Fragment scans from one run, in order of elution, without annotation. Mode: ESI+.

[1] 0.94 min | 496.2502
mid: m/z 218.1023 239.1034 267.0977 317.1142 368.1819 442.2189
high: m/z 184.0602 200.0925 216.1234 253.1190 281.1138 283.1286
top: m/z 233.1499 412.2080

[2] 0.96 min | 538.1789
mid: m/z 167.0704 180.0780 209.0810 212.1286 230.1392 251.0918 253.1035 277.1913 312.1765 452.2407
high: m/z 231.0147 252.0996 538.1785
top: m/z 311.1732

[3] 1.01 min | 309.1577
mid: m/z 146.0362 173.0527 182.0518 226.0788 242.0575 260.0681 276.0960 280.1225
high: m/z 129.0262 151.0391 231.0653
top: m/z 181.0498 225.0760 275.0917

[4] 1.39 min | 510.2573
low: m/z 86.0972 147.0440
mid: m/z 137.0795 182.1007 197.1294 214.1554 230.1385 258.0760 264.1340 275.1035 293.1334
high: m/z 181.0976 292.1299
top: m/z 136.0758

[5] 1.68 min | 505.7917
mid: m/z 397.1888
high: m/z 84.0815 86.0965 129.1020 130.0875 133.0605 147.1137 173.0562 183.1135 230.1367 283.0642 304.1542 318.1511
top: m/z 505.7934

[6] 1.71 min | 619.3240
low: m/z 324.1833 477.9898 558.0152
mid: m/z 252.0952 265.1072 311.1692 540.0068
high: m/z 310.1660
top: m/z 251.0919

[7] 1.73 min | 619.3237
low: m/z 324.1830 477.9905 558.0184
mid: m/z 252.0956 265.1075 311.1690 540.0089
high: m/z 310.1658
top: m/z 251.0918

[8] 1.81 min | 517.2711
mid: m/z 86.0968 110.0728 157.1360 185.1274 186.1250 202.0823 270.1459 283.1408 380.1599 429.2104
high: m/z 129.1030 229.1565 235.1453
top: m/z 136.0753

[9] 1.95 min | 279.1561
low: m/z 120.0804 145.0317 182.0977 195.0896
mid: m/z 108.0538 110.0708 122.0732 177.0565 198.0915 201.1134 212.1044
high: m/z 200.1078 221.0812
top: m/z 107.0494

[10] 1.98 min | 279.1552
low: m/z 105.0455 199.0992 201.1109 206.0538
mid: m/z 108.0514 110.0717 145.0281 150.0611 177.0562 198.0903 222.0806
high: m/z 200.1072 221.0810
top: m/z 107.0490

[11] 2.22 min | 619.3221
low: m/z 393.9720 455.9896
mid: m/z 158.0961 214.0858 231.1132 252.0956 265.1079 311.1702 475.9953 477.9902 558.0175
high: m/z 310.1664 540.0085
top: m/z 251.0922

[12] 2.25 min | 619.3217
mid: m/z 158.0982 214.0860 231.1122 252.0964 265.1076 311.1717 312.2197 393.9727 475.9959 477.9911 558.0167
high: m/z 310.1655 540.0074
top: m/z 251.0922

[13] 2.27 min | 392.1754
low: m/z 131.0854 147.0784 294.2075
mid: m/z 149.0957 191.1071 235.1339 254.1465 313.2206 314.2309
high: m/z 253.1439
top: m/z 312.2175

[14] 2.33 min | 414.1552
mid: m/z 99.0414 137.0636 149.1003 153.1024 163.0419 201.1054 201.1244 235.1334 276.1317
high: m/z 281.0993 414.1569
top: m/z 136.0620 162.0422 275.1246

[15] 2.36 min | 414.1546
low: m/z 149.0978 153.0961
mid: m/z 86.0973 173.1277 200.1416 235.1349 276.1277 280.1938 355.0826
high: m/z 162.0417 281.0999 414.1581
top: m/z 136.0619 275.1259

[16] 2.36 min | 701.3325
mid: m/z 252.0950 311.1687
top: m/z 251.0914 310.1650

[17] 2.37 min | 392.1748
low: m/z 131.0857 135.0795 173.0965
mid: m/z 147.0801 149.0962 191.1069 235.1333 254.1467 294.2075 313.2204
high: m/z 253.1436
top: m/z 312.2177

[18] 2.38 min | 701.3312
mid: m/z 252.0956 311.1687
top: m/z 251.0916 310.1657

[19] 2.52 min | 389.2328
low: m/z 131.0854 135.0805 145.1017 165.0915 173.0961 254.1469
mid: m/z 147.0805 149.0965 191.1061 235.1335 294.2057 313.2214
high: m/z 253.1439
top: m/z 312.2177

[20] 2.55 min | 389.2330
low: m/z 131.0862 135.0805 147.0809 173.0964 254.1478
mid: m/z 149.0962 191.1071 235.1330 294.2071 313.2216
top: m/z 253.1439 312.2175

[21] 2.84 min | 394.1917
low: m/z 86.0965
mid: m/z 136.0746 149.0953 151.1122 238.1522 255.1600 297.2278 315.2362
high: m/z 314.2328
top: m/z 237.1489 296.2224

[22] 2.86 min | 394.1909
low: m/z 175.1117
mid: m/z 149.0965 151.1124 238.1523 255.1596 297.2259 315.2366
high: m/z 314.2323
top: m/z 237.1488 296.2224

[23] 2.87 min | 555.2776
low: m/z 130.0499 185.0921 312.1551
mid: m/z 147.0767 157.0973 197.1291 227.1034 245.1319 331.1619
top: m/z 244.1293

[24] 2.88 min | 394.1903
mid: m/z 149.0962 151.1118 238.1523 255.1596 297.2258 315.2365
high: m/z 314.2330
top: m/z 237.1489 296.2225

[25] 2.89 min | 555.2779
low: m/z 130.0501 312.1555
mid: m/z 157.0974 185.0922 197.1285 227.1040 245.1327 331.1619
high: m/z 147.0763
top: m/z 244.1295

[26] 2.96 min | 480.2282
low: m/z 110.0725 480.2278
mid: m/z 181.0514 226.0810
top: m/z 225.0777

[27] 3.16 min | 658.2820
low: m/z 480.2107
mid: m/z 163.0350 191.0293 244.1232 325.0992 351.0785 409.1382 478.2234 479.2074 498.2383
high: m/z 408.1352 497.2361
top: m/z 496.2326 658.2817

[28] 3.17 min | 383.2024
low: m/z 84.0793 185.0892
mid: m/z 70.0642 103.0514 110.0684 121.0809 157.0939 207.1086 253.1603 339.2320
high: m/z 129.0990 136.0724 226.1496
top: m/z 120.0777

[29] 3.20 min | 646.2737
low: m/z 213.1196 244.1252 588.2032
mid: m/z 151.0358 196.0652 587.2026 646.2737
top: m/z 195.0614

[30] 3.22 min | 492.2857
mid: m/z 120.0787 180.1000 217.1232 230.1360 234.1304 277.1517 279.1667 438.2537
high: m/z 150.0892 198.1101 297.1765 408.2446
top: m/z 216.1204 249.1567

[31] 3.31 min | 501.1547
low: m/z 119.0491 135.0390 176.0425
mid: m/z 134.0451 147.0440 208.0685 221.0812 295.0960 351.1083 501.1546
high: m/z 175.0392
top: m/z 133.0430 207.0654

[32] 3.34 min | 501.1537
low: m/z 110.0716 119.0490 135.0392 176.0421
mid: m/z 134.0454 147.0443 208.0689 221.0810 295.0963 351.1080 501.1532
high: m/z 175.0391
top: m/z 133.0428 207.0652

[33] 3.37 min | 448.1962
low: m/z 359.1118 448.1954
mid: m/z 196.0681 371.1117 390.1258
high: m/z 151.0388 389.1225
top: m/z 195.0648

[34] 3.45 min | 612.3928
low: m/z 70.0652 341.1801
mid: m/z 184.1510 212.1459 229.1535 245.1848 343.2399
high: m/z 211.1427
top: m/z 183.1482 342.2370

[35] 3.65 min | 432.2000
mid: m/z 268.0719 279.1001 281.0796 283.0950 296.1024 311.0905 323.0900 340.0927 344.1192 356.1194 374.1301
high: m/z 343.1160 373.1265
top: m/z 355.1159

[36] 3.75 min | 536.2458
low: m/z 175.0376 212.1265 454.2300 456.2453 502.2511
mid: m/z 207.0642 216.1211 219.0998 230.1371 252.0927 263.1736 533.2550 536.2462
top: m/z 251.0899

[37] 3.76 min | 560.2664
mid: m/z 133.1000 189.0897 205.1207 263.1257 281.1362 326.1656 381.1524
high: m/z 161.0949 177.0898 233.1157 325.1622 502.1964
top: m/z 501.1931 560.2660

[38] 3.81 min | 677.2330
mid: m/z 192.0642 237.0199 239.0355 281.0457 284.0649 318.0952 336.1055 556.1234 619.1627
high: m/z 146.0588 174.0538 618.1601
top: m/z 283.0617 677.2331

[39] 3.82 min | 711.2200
low: m/z 167.0694 192.0644 209.0800 566.1114
mid: m/z 146.0594 174.0538 231.0128 253.1005 310.1632 312.1743
high: m/z 251.0897 252.0976
top: m/z 311.1706 711.2207

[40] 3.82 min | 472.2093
low: m/z 155.0876 188.0706 258.1112 365.1582
mid: m/z 108.0520 261.1301 364.1526 367.1707
high: m/z 154.0853 366.1682
top: m/z 107.0484 260.1264

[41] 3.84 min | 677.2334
mid: m/z 192.0645 237.0201 239.0358 281.0462 284.0648 318.0956 336.1062 556.1235 618.1594 619.1628
high: m/z 146.0589 174.0538
top: m/z 283.0616 677.2330

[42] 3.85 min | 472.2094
low: m/z 155.0882 183.1476 258.1118
mid: m/z 108.0515 188.0692 261.1302 364.1518 367.1701
high: m/z 154.0851 260.1261 366.1672
top: m/z 107.0484

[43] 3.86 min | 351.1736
mid: m/z 120.0794 130.0638 146.0591 160.0937 166.0847 170.0577 203.1410 251.0908 269.1057 293.1726
high: m/z 110.0712 132.0801 144.0796
top: m/z 159.0904

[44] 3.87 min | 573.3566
mid: m/z 245.1844 268.1282 343.1958 403.2525
high: m/z 86.0961 159.0757 244.1641 414.2685 442.2631
top: m/z 143.1170 171.1119 272.1590 311.1699 329.1798

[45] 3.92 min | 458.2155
low: m/z 277.0846 349.1060 383.1375 458.2149
mid: m/z 309.1106 366.1081 370.1352 400.1455
high: m/z 369.1318 382.1349 399.1422
top: m/z 381.1319

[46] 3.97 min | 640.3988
mid: m/z 175.1069 212.1458 213.1586 327.1324 367.2321 386.2462 466.2985 565.3732 640.4002
high: m/z 310.2098
top: m/z 183.1479 195.0641 211.1425 385.2427

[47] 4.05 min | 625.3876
low: m/z 185.0898 477.9859 510.3238 558.0135
mid: m/z 298.1738 411.2574 540.0023
high: m/z 623.0273
top: m/z 622.0250

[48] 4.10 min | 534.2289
low: m/z 324.2286
mid: m/z 147.0408 195.0633 211.1391 226.1180 251.0903 264.0932 282.1046 291.0852 534.2318
high: m/z 207.0637 281.0994 532.2127
top: m/z 263.0900

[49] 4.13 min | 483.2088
mid: m/z 120.0792 140.0699 146.0551 187.0880 188.0671 207.0647 215.0880 215.1377 252.0914 305.0841 310.1644
high: m/z 251.0915 483.2097
top: m/z 214.0844

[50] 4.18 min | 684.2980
mid: m/z 221.0788 251.0886 409.1230 410.1346 412.1500 427.1365 428.1417
high: m/z 311.1688 411.1396 608.2172 626.2258 684.2997
top: m/z 607.2139 625.2222

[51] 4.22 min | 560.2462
low: m/z 208.0665
mid: m/z 175.0384 221.0795 282.1030 501.1718 560.2490
high: m/z 207.0638
top: m/z 281.1004

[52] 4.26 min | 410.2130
low: m/z 70.0650 174.0524 251.0917 294.1111
mid: m/z 107.0494 128.0750 147.0426 147.0624 175.0388 188.0695 207.0641 410.2153
high: m/z 146.0580
top: m/z 127.0748

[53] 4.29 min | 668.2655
low: m/z 177.0531 194.0513 389.1226
mid: m/z 147.0425 179.0682 193.0486 207.0642 222.0829 609.1925 610.1934 668.2653
top: m/z 221.0797

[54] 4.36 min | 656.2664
low: m/z 175.0381 208.0676
mid: m/z 147.0430 151.0385 179.0693 196.0678 403.1370 597.1935 598.1967 656.2664
high: m/z 207.0642
top: m/z 195.0642

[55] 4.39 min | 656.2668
low: m/z 175.0378 208.0674 598.1970
mid: m/z 147.0431 151.0381 179.0694 196.0678 403.1368 597.1937 656.2666
high: m/z 207.0640
top: m/z 195.0642

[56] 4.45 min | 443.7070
mid: m/z 164.0690 175.0394 176.0699 177.0533 207.0640 222.0833 280.0941 312.1200 325.1250 342.1324 385.1339 414.6713
high: m/z 324.1206
top: m/z 221.0792

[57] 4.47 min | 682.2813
low: m/z 177.0534 208.0672
mid: m/z 147.0429 179.0689 222.0826 403.1364 623.2080 624.2114 682.2811
high: m/z 207.0638
top: m/z 221.0793

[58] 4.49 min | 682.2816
low: m/z 175.0378
mid: m/z 147.0428 177.0534 179.0691 208.0671 222.0827 403.1365 624.2118
high: m/z 207.0638 623.2083 682.2818
top: m/z 221.0796

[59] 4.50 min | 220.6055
mid: m/z 91.0542 103.0501 118.0406 120.0544 132.0555 175.0381
high: m/z 119.0488 130.0401 139.0459 146.0347 148.0503
top: m/z 102.0460 147.0435 153.0429

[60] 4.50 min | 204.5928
mid: m/z 89.0358 91.0526 103.0502 118.0407 132.0556 139.0455 146.0363 148.0502 175.0378
high: m/z 119.0469 130.0396 153.0432
top: m/z 102.0465 147.0421

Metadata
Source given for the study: food metagenome
Acquired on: maXis
Preparation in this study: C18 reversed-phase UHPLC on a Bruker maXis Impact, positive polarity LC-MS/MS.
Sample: setting: food; method: maXis Impact C18 RP-UHPLC positive mode; material: dijon mustard
Project: GFOP CMI workshop test data
